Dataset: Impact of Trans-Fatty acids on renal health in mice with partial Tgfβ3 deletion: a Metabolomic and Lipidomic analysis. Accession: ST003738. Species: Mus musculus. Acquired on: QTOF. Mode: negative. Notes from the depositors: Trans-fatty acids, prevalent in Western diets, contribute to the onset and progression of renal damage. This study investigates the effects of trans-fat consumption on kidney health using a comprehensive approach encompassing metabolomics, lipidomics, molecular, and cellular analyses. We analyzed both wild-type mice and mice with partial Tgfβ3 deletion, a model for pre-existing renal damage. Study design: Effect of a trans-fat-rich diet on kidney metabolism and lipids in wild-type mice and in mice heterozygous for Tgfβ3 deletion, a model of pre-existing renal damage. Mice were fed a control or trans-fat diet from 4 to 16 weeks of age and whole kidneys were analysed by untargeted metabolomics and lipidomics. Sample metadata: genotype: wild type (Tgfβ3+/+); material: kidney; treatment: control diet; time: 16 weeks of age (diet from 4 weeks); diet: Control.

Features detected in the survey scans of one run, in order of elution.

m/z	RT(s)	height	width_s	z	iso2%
162.839	1886	2.3e3	476	-	-
305.863	1886	1.3e3	29	-	-
151.895	1886	1.0e3	7	-	-
131.968	1886	8.8e2	9	-	-
100.953	1887	2.9e3	11	-	-
988.929	1887	1.7e3	352	-	-
165.938	1887	1.3e3	748	-	-
144.923	1887	1.1e3	13	-	-
225.897	1888	1.0e3	36	-	-
117.936	1888	1.0e3	108	-	-
250.981	1888	1.0e3	10	-	-
191.001	1888	9.5e2	91	-	-
305.914	1889	9.0e2	22	-	-
160.842	1890	2.9e3	470	-	-
476.827	1890	1.2e3	15	-	-
155.915	1890	1.2e3	175	-	-
1038.927	1890	1.1e3	347	-	-
572.962	1891	9.9e2	36	-	-
321.890	1891	9.7e2	9	-	-
180.901	1892	3.2e3	132	-	-
295.990	1892	1.1e3	41	-	-
264.999	1892	9.9e2	45	-	-
471.839	1892	9.8e2	22	-	-
376.950	1892	9.4e2	22	-	-
303.913	1893	1.3e3	163	-	-
468.835	1893	8.8e2	9	-	-
670.028	1894	9.1e2	27	-	-
573.791	1894	8.9e2	16	-	-
524.848	1895	1.1e3	60	-	-
308.907	1895	1.0e3	53	-	-
666.063	1895	9.1e2	113	-	-
143.937	1896	1.5e3	60	-	-
321.897	1896	1.1e3	8	-	-
166.923	1897	1.0e3	15	-	-
201.893	1897	9.4e2	51	-	-
253.919	1898	1.7e3	90	-	-
336.868	1898	1.5e3	26	-	-
248.886	1898	1.1e3	50	-	-
278.911	1898	1.1e3	129	-	-
231.989	1898	1.0e3	44	-	-
233.943	1898	1.0e3	27	-	-
1022.931	1898	9.0e2	58	-	-
179.904	1899	1.1e3	33	-	-
607.039	1899	1.1e3	26	-	-
157.999	1899	1.1e3	56	-	-
526.846	1899	9.2e2	8	-	-
806.065	1899	8.8e2	114	-	-
572.962	1900	9.4e2	20	-	-
173.871	1901	3.2e3	695	-	-
337.866	1901	1.3e3	42	-	-
305.862	1901	1.2e3	28	-	-
151.895	1901	1.1e3	36	-	-
236.949	1901	8.9e2	22	-	-
170.871	1902	1.6e3	499	-	-
337.205	1902	1.1e3	109	-	-
200.987	1902	1.1e3	68	-	-
269.131	1902	1.0e3	11	-	-
352.921	1902	1.0e3	4	-	-
351.906	1902	9.4e2	20	-	-
266.151	1902	9.3e2	53	-	-
118.897	1903	1.1e3	21	-	-
180.914	1904	1.8e3	14	-	-
390.875	1905	1.0e3	10	-	-
108.989	1905	9.7e2	5	-	-
216.867	1905	8.9e2	12	-	-
229.010	1905	8.8e2	10	-	-
754.076	1906	1.2e3	168	-	-
191.949	1907	2.7e3	26	-	-
838.939	1907	2.4e3	398	-	-
482.815	1908	1.3e3	186	-	-
384.863	1909	1.0e3	20	-	-
164.979	1909	9.4e2	7	-	-
290.934	1909	9.2e2	28	-	-
129.976	1910	1.9e3	602	-	-
508.873	1910	9.5e2	24	-	-
840.953	1911	1.1e3	61	-	-
100.953	1912	2.7e3	9	-	-
118.943	1912	1.4e3	380	-	-
888.116	1912	8.8e2	22	-	-
312.173	1914	1.0e3	26	-	-
468.832	1915	9.5e2	11	-	-
371.900	1916	9.8e2	64	-	-
146.923	1918	3.3e3	9	-	-
235.999	1918	1.8e3	622	-	-
188.933	1919	1.7e3	45	-	-
351.906	1920	9.0e2	8	-	-
118.943	1920	8.8e2	15	-	-
225.898	1921	9.1e2	8	-	-
336.869	1922	1.2e3	6	-	-
254.931	1923	1.0e3	14	-	-
152.901	1923	9.3e2	17	-	-
474.192	1923	8.8e2	18	-	-
188.947	1924	1.9e3	39	-	-
219.954	1924	1.2e3	7	-	-
296.989	1924	9.0e2	17	-	-
384.935	1927	2.4e3	39	-	-
362.943	1927	1.5e3	136	-	-
336.863	1927	1.3e3	13	-	-
439.888	1927	1.1e3	70	-	-
507.873	1927	9.5e2	39	-	-
520.909	1929	1.7e3	40	-	-
393.894	1930	2.0e3	130	-	-
588.896	1930	1.7e3	36	-	-
1036.153	1930	8.9e2	17	-	-
452.922	1931	1.7e3	43	-	-
530.866	1931	1.4e3	85	-	-
165.041	1931	9.9e2	34	-	-
598.852	1933	1.4e3	45	-	-
514.891	1933	1.2e3	67	-	-
600.852	1934	1.2e3	32	-	-
250.981	1934	1.0e3	9	-	-
582.878	1934	9.3e2	46	-	-
466.873	1934	9.0e2	37	-	-
338.867	1935	2.8e3	7	-	-
464.878	1935	1.7e3	39	-	-
666.837	1935	1.3e3	62	-	-
656.882	1935	1.1e3	40	-	-
542.822	1937	1.6e3	41	-	-
148.938	1937	1.2e3	36	-	-
274.865	1937	9.6e2	94	-	-
138.891	1937	8.9e2	24	-	-
398.886	1938	1.9e3	44	-	-
668.837	1938	1.3e3	42	-	-
196.921	1938	1.2e3	128	-	-
250.145	1938	1.1e3	40	-	-
1144.925	1938	8.8e2	49	-	-
191.935	1939	1.4e3	10	-	-
462.879	1941	1.7e3	107	-	-
676.792	1941	1.1e3	34	-	-
410.841	1941	9.0e2	35	-	-
680.794	1942	1.4e3	31	-	-
746.781	1943	1.1e3	36	-	-
475.837	1943	9.6e2	32	-	-
644.847	1943	9.0e2	41	-	-
442.885	1943	8.8e2	33	-	-
191.931	1944	1.6e3	36	-	-
478.829	1944	1.4e3	37	-	-
532.865	1944	1.3e3	33	-	-
325.906	1945	2.2e3	116	-	-
544.820	1945	1.5e3	31	-	-
678.795	1945	1.4e3	39	-	-
748.779	1946	1.0e3	31	-	-
136.894	1947	1.1e3	30	-	-
541.825	1947	9.8e2	26	-	-
132.937	1948	9.8e2	46	-	-
408.844	1949	1.1e3	33	-	-
546.817	1949	1.1e3	28	-	-
206.874	1949	9.6e2	21	-	-
614.805	1949	9.2e2	18	-	-
610.808	1950	1.2e3	36	-	-
135.908	1950	1.0e3	13	-	-
476.832	1951	1.9e3	36	-	-
178.911	1951	1.4e3	42	-	-
406.850	1951	1.3e3	15	-	-
612.807	1951	1.3e3	30	-	-
376.927	1951	1.2e3	48	-	-
184.920	1951	1.1e3	7	-	-
88.945	1952	1.3e3	43	-	-
344.858	1952	1.0e3	50	-	-
1036.993	1953	1.6e3	631	-	-
339.861	1953	1.4e3	27	-	-
526.850	1953	1.1e3	47	-	-
526.851	1954	1.1e3	17	-	-
390.874	1954	1.1e3	62	-	-
88.934	1954	1.0e3	32	-	-
337.863	1955	2.2e3	28	-	-
326.878	1955	1.6e3	28	-	-
272.866	1956	1.4e3	25	-	-
540.820	1956	1.3e3	126	-	-
594.836	1956	9.4e2	38	-	-
257.919	1957	2.5e3	117	-	-
471.838	1957	1.2e3	40	-	-
473.839	1957	1.1e3	38	-	-
512.873	1957	1.0e3	16	-	-
404.849	1959	1.4e3	13	-	-
174.932	1959	1.0e3	23	-	-
608.807	1959	9.7e2	62	-	-
333.077	1960	3.1e3	8	-	-
203.973	1960	1.9e3	20	-	-
403.984	1960	1.6e3	7	-	-
109.029	1960	1.2e3	70	-	-
354.979	1960	8.8e2	16	-	-
100.953	1961	3.0e3	37	-	-
227.072	1961	2.8e3	8	-	-
135.045	1961	2.4e3	8	-	-
144.958	1961	2.2e3	54	-	-
137.024	1961	2.1e3	9	-	-
349.904	1961	2.0e3	16	-	-
188.941	1961	1.9e3	12	-	-
149.023	1961	1.4e3	6	-	-
147.045	1961	1.2e3	5	-	-
225.056	1961	1.2e3	5	-	-
494.031	1961	1.0e3	7	-	-
481.857	1961	9.8e2	17	-	-
108.022	1961	8.9e2	9	-	-
203.941	1962	2.6e3	40	-	-
212.048	1962	1.3e3	7	-	-
175.910	1962	1.2e3	39	-	-
255.066	1962	1.1e3	6	-	-
380.921	1962	9.7e2	25	-	-
390.005	1963	2.8e3	8	-	-
388.874	1963	2.2e3	13	-	-
303.913	1963	2.2e3	11	-	-
334.866	1963	2.0e3	13	-	-
276.897	1963	1.8e3	12	-	-
456.861	1963	1.7e3	28	-	-
290.933	1963	1.6e3	9	-	-
387.877	1963	1.4e3	8	-	-
163.925	1963	1.3e3	13	-	-
272.960	1963	1.3e3	15	-	-
254.987	1963	1.1e3	60	-	-
253.919	1963	1.1e3	13	-	-
602.794	1963	1.1e3	12	-	-
604.796	1963	8.8e2	33	-	-
278.913	1964	2.9e3	5	-	-
289.936	1964	2.1e3	8	-	-
379.978	1964	2.0e3	4	-	-
178.953	1964	1.8e3	15	-	-
372.900	1964	1.8e3	8	-	-
294.886	1964	1.7e3	7	-	-
440.888	1964	1.6e3	14	-	-
275.902	1964	1.5e3	19	-	-
524.849	1964	1.5e3	20	-	-
437.816	1964	1.4e3	10	-	-
310.859	1964	1.3e3	8	-	-
508.875	1964	1.2e3	14	-	-
455.863	1964	1.2e3	18	-	-
592.834	1964	1.1e3	43	-	-
468.830	1964	9.4e2	9	-	-
136.863	1965	2.6e3	17	-	-
148.955	1965	1.7e3	12	-	-
738.946	1965	1.7e3	10	-	-
68.996	1965	1.6e3	25	-	-
605.161	1965	1.4e3	10	-	-
199.900	1965	1.0e3	5	-	-
135.902	1966	2.5e3	7	-	-
174.878	1966	1.7e3	13	-	-
524.041	1966	1.7e3	8	-	-
165.979	1966	1.6e3	17	-	-
128.997	1966	1.5e3	20	-	-
988.930	1966	1.5e3	10	-	-
157.931	1966	1.4e3	46	-	-
137.901	1966	1.3e3	8	-	-
423.125	1966	1.1e3	6	-	-
330.894	1966	1.1e3	7	-	-
116.929	1966	1.1e3	34	-	-
1038.928	1966	1.1e3	9	-	-
186.979	1966	1.0e3	15	-	-
1115.988	1966	1.0e3	43	-	-
425.061	1966	9.8e2	6	-	-
422.971	1966	9.3e2	13	-	-
219.931	1966	8.8e2	46	-	-
217.861	1967	2.7e3	14	-	-
456.007	1967	2.7e3	6	-	-
466.036	1967	2.6e3	8	-	-
173.871	1967	2.2e3	14	-	-
162.982	1967	2.0e3	14	-	-
469.987	1967	1.9e3	7	-	-
170.988	1967	1.5e3	23	-	-
172.869	1967	1.3e3	16	-	-
195.948	1967	1.1e3	13	-	-
309.858	1967	1.0e3	15	-	-
179.903	1967	1.0e3	18	-	-
588.959	1967	9.6e2	14	-	-
250.978	1967	9.2e2	9	-	-
128.878	1968	3.1e3	12	-	-
191.948	1968	2.7e3	11	-	-
206.973	1968	2.2e3	13	-	-
218.869	1968	2.0e3	14	-	-
838.940	1968	1.7e3	13	-	-
788.943	1968	1.7e3	10	-	-
406.861	1968	1.7e3	11	-	-
328.984	1968	1.6e3	22	-	-
688.950	1968	1.6e3	11	-	-
572.961	1968	1.5e3	20	-	-
129.880	1968	1.5e3	15	-	-
170.871	1968	1.5e3	18	-	-
263.870	1968	1.2e3	8	-	-
445.976	1968	1.1e3	7	-	-
472.970	1968	1.1e3	20	-	-
309.861	1968	1.0e3	7	-	-
306.860	1968	1.0e3	12	-	-
366.905	1968	1.0e3	9	-	-
375.844	1968	1.0e3	10	-	-
500.976	1968	9.8e2	44	-	-
255.010	1968	9.5e2	7	-	-
690.963	1968	9.1e2	8	-	-
290.984	1968	9.0e2	17	-	-
373.954	1969	2.9e3	7	-	-
160.842	1969	2.7e3	7	-	-
420.841	1969	2.5e3	11	-	-
309.963	1969	2.5e3	8	-	-
162.839	1969	2.3e3	8	-	-
888.937	1969	1.8e3	13	-	-
458.003	1969	1.8e3	8	-	-
95.953	1969	1.6e3	14	-	-
1065.992	1969	1.6e3	13	-	-
338.985	1969	1.3e3	9	-	-
938.935	1969	1.3e3	16	-	-
147.963	1969	1.3e3	8	-	-
528.972	1969	1.3e3	27	-	-
130.888	1969	1.3e3	10	-	-
375.951	1969	1.3e3	6	-	-
956.968	1969	1.2e3	1051	-	-
678.961	1969	1.2e3	20	-	-
478.974	1969	1.1e3	31	-	-
152.979	1969	1.1e3	8	-	-
740.960	1969	1.1e3	14	-	-
328.955	1969	1.1e3	4	-	-
268.982	1969	1.1e3	14	-	-
365.886	1969	1.1e3	12	-	-
123.878	1969	1.0e3	8	-	-
1019.955	1969	9.9e2	16	-	-
213.916	1969	9.6e2	6	-	-
762.948	1969	9.2e2	23	-	-
474.980	1969	9.1e2	30	-	-
200.987	1969	9.0e2	9	-	-
142.993	1970	3.2e3	32	-	-
93.910	1970	2.7e3	14	-	-
262.859	1970	2.0e3	12	-	-
264.964	1970	1.5e3	8	-	-
61.989	1970	1.4e3	24	-	-
638.955	1970	1.4e3	14	-	-
178.994	1970	1.4e3	23	-	-
940.947	1970	1.4e3	12	-	-
296.990	1970	1.3e3	21	-	-
890.951	1970	1.3e3	11	-	-
840.954	1970	1.3e3	14	-	-
220.979	1970	1.2e3	9	-	-
258.982	1970	1.2e3	26	-	-
790.958	1970	1.2e3	11	-	-
1040.941	1970	1.1e3	12	-	-
293.986	1970	1.1e3	8	-	-
578.967	1970	1.1e3	36	-	-
562.965	1970	1.1e3	49	-	-
222.982	1970	1.1e3	12	-	-
158.000	1970	1.1e3	20	-	-
150.960	1970	1.0e3	8	-	-
754.975	1970	1.0e3	22	-	-
804.971	1970	9.7e2	19	-	-
162.933	1970	9.4e2	7	-	-
704.977	1970	9.1e2	14	-	-
265.000	1970	9.0e2	10	-	-
231.990	1971	1.8e3	24	-	-
772.947	1971	1.8e3	26	-	-
990.945	1971	1.2e3	16	-	-
131.996	1971	1.2e3	23	-	-
184.918	1971	1.2e3	49	-	-
353.202	1971	1.1e3	25	-	-
185.926	1971	1.1e3	39	-	-
393.171	1971	1.0e3	16	-	-
712.952	1971	1.0e3	46	-	-
728.959	1971	1.0e3	27	-	-
144.922	1971	9.4e2	6	-	-
846.956	1971	9.2e2	8	-	-
628.964	1971	8.9e2	26	-	-
854.968	1971	8.8e2	16	-	-
1090.936	1971	8.8e2	7	-	-
242.986	1972	3.1e3	55	-	-
244.985	1972	1.8e3	20	-	-
129.976	1972	1.8e3	15	-	-
155.915	1972	1.3e3	13	-	-
1022.930	1972	1.2e3	57	-	-
98.939	1972	1.2e3	36	-	-
297.153	1972	1.2e3	21	-	-
344.979	1972	1.2e3	36	-	-
598.853	1972	1.1e3	38	-	-
225.897	1972	1.1e3	9	-	-
191.001	1972	1.0e3	32	-	-
656.883	1972	9.8e2	25	-	-
524.975	1972	9.4e2	51	-	-
289.932	1972	8.9e2	6	-	-
281.986	1973	2.9e3	37	-	-
384.935	1973	2.2e3	32	-	-
542.966	1973	1.5e3	84	-	-
452.922	1973	1.4e3	39	-	-
522.965	1973	1.3e3	22	-	-
462.883	1973	1.1e3	9	-	-
128.974	1973	1.0e3	35	-	-
424.984	1973	9.4e2	50	-	-
278.987	1974	2.2e3	23	-	-
492.970	1974	2.1e3	72	-	-
588.896	1974	1.3e3	29	-	-
196.921	1974	1.2e3	42	-	-
662.956	1974	1.0e3	23	-	-
143.950	1974	9.3e2	11	-	-
612.959	1975	1.1e3	38	-	-
250.145	1975	1.1e3	36	-	-
188.942	1976	1.9e3	9	-	-
520.909	1976	1.6e3	40	-	-
442.973	1977	3.0e3	63	-	-
600.852	1977	1.2e3	30	-	-
440.885	1977	8.9e2	6	-	-
546.817	1978	1.1e3	34	-	-
473.285	1978	8.8e2	13	-	-
194.924	1979	3.1e3	40	-	-
143.938	1979	1.2e3	15	-	-
668.837	1979	1.1e3	30	-	-
262.912	1980	1.4e3	44	-	-
431.194	1980	9.8e2	27	-	-
